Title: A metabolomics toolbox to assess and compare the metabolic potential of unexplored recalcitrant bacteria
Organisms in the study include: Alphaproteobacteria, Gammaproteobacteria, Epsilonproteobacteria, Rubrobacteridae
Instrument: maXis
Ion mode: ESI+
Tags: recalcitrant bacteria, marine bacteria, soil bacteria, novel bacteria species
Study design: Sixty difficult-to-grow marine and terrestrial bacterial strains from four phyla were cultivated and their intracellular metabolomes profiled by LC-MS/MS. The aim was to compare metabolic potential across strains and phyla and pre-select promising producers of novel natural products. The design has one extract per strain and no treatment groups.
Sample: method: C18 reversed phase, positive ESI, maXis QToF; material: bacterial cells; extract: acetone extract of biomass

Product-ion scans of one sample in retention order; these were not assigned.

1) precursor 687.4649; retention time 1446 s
309.2791, 18
654.4605, 12
656.4426, 17
684.9756, 16
685.4388, 49
685.5204, 271
685.5573, 421
685.9595, 19
687.4642, 1000

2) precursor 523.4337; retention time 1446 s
522.3813, 335
522.8834, 213
523.3634, 76
523.3830, 87
523.4329, 1000

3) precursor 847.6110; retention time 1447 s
507.2778, 12
847.6099, 1000

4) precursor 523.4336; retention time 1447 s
522.3801, 319
522.8833, 203
523.3627, 89
523.3820, 84
523.4326, 1000
523.8821, 22

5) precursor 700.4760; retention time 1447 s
668.4461, 6
668.9502, 6
698.4855, 48
698.5620, 13
700.4717, 1000

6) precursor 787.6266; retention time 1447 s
124.0870, 25
687.4633, 11
700.4729, 13
700.9736, 16
722.4810, 14
785.5334, 33
786.0447, 17
787.6249, 1000

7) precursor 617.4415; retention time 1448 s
615.8901, 11
617.4412, 1000

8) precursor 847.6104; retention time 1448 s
507.2776, 12
847.6103, 1000

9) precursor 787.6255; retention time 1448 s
124.0872, 19
722.4785, 12
722.9869, 9
785.5293, 14
785.5869, 8
786.0184, 9
787.6253, 1000

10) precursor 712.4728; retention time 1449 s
677.4493, 10
677.9515, 9
678.4584, 37
678.9598, 23
679.4638, 12
709.9788, 85
710.4808, 51
712.4728, 1000

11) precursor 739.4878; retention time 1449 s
659.4158, 50
659.9160, 48
660.4159, 18
667.4122, 66
667.9146, 59
668.4135, 29
709.4787, 24
736.9998, 29
737.5012, 28
739.4886, 1000

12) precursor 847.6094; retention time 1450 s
507.2762, 9
847.6104, 1000
